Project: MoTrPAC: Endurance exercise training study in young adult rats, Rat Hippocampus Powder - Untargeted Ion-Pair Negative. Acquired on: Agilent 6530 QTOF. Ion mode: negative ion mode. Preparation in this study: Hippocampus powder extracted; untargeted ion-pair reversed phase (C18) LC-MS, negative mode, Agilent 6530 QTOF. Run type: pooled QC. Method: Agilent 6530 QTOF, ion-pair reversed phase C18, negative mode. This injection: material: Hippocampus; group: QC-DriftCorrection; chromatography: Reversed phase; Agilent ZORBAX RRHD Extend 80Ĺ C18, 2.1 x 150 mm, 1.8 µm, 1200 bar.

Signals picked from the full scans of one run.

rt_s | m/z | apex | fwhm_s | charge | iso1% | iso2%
973 | 281.249 | 2.6e5 | 7 | 1 | 20 | 3
973 | 563.504 | 7.9e4 | 7 | 1 | 40 | 9
973 | 585.487 | 6.5e4 | 8 | 1 | 40 | 7
973 | 366.227 | 2.5e4 | 8 | 1 | 19 | 5
973 | 363.252 | 1.8e4 | 9 | 1 | 22 | -
973 | 667.489 | 1.2e4 | 7 | 1 | 48 | -
973 | 670.464 | 9.5e3 | 8 | 1 | 37 | 13
973 | 448.230 | 7.5e3 | 10 | 1 | 28 | -
973 | 445.255 | 7.0e3 | 10 | 1 | 31 | -
973 | 752.467 | 4.3e3 | 7 | 1 | 42 | 26
974 | 889.724 | 7.1e3 | 8 | 1 | 74 | 27
974 | 451.204 | 3.9e3 | 9 | - | - | -
979 | 464.314 | 1.4e4 | 8 | 1 | 28 | 9
980 | 549.292 | 4.8e3 | 7 | 1 | 37 | -
980 | 634.269 | 3.7e3 | 8 | 1 | 27 | -
983 | 996.741 | 4.5e3 | 54 | - | - | -
983 | 1166.696 | 4.3e3 | 44 | 1 | 13 | -
985 | 911.764 | 4.7e3 | 49 | - | - | -
986 | 1081.719 | 4.6e3 | 53 | - | - | -
986 | 470.261 | 4.2e3 | 10 | 1 | 43 | 14
989 | 826.786 | 3.7e3 | 61 | - | - | -
993 | 1062.020 | 9.9e3 | 9 | 2 | 120 | -
993 | 1073.010 | 4.3e3 | 10 | 2 | 99 | -
994 | 978.595 | 1.9e4 | 8 | 1 | 64 | 23
994 | 915.599 | 1.4e4 | 7 | 1 | 59 | 25
995 | 982.991 | 1.6e5 | 4 | 1 | 22 | 5
995 | 980.016 | 7.9e4 | 4 | 1 | 20 | 4
1001 | 849.534 | 7.2e3 | 38 | - | - | -
1014 | 793.536 | 7.3e3 | 39 | - | - | -
1022 | 447.271 | 8.7e3 | 11 | 1 | 27 | -
1023 | 951.897 | 2.6e4 | 11 | 1 | 77 | 36
1023 | 674.496 | 8.6e3 | 9 | 1 | 38 | 11
1023 | 529.274 | 3.7e3 | 11 | 1 | 31 | -
1024 | 283.265 | 1.7e5 | 8 | 1 | 21 | 2
1024 | 589.518 | 5.0e4 | 9 | 1 | 39 | 10
1024 | 567.536 | 4.6e4 | 8 | 1 | 42 | 11
1024 | 368.242 | 2.7e4 | 10 | 1 | 24 | -
1024 | 365.268 | 2.6e4 | 10 | 1 | 22 | 4
1024 | 450.245 | 1.2e4 | 10 | - | - | -
1024 | 671.521 | 1.0e4 | 9 | 1 | 48 | 10
1024 | 1011.858 | 4.8e3 | 11 | 1 | 66 | 58
1024 | 532.249 | 4.7e3 | 10 | 1 | 29 | -
1024 | 453.220 | 4.6e3 | 11 | 1 | 22 | -
1024 | 985.831 | 4.2e3 | 11 | - | - | -
1025 | 895.772 | 4.1e3 | 8 | 1 | 74 | 20
1025 | 1029.874 | 3.9e3 | 11 | 1 | 94 | 51
1027 | 916.473 | 1.4e4 | 10 | 2 | 97 | -
1030 | 309.280 | 6.4e3 | 10 | 1 | 26 | -
1032 | 1063.028 | 3.9e4 | 10 | 2 | 98 | -
1032 | 1074.018 | 1.7e4 | 10 | 2 | 116 | -
1032 | 1084.033 | 1.1e4 | 10 | 2 | 125 | -
1032 | 1116.510 | 7.6e3 | 10 | 2 | 112 | -
1032 | 1158.998 | 4.0e3 | 10 | 2 | 75 | -
1033 | 1065.034 | 4.6e3 | 11 | - | - | -
1034 | 1064.533 | 1.2e4 | 11 | 1 | 17 | -
1034 | 1095.024 | 5.3e3 | 11 | 2 | 104 | -
1043 | 819.589 | 4.1e3 | 13 | - | - | -
1044 | 880.636 | 5.2e3 | 43 | - | - | -
1046 | 793.562 | 8.0e3 | 16 | - | - | -
1047 | 824.611 | 3.8e3 | 26 | - | - | -
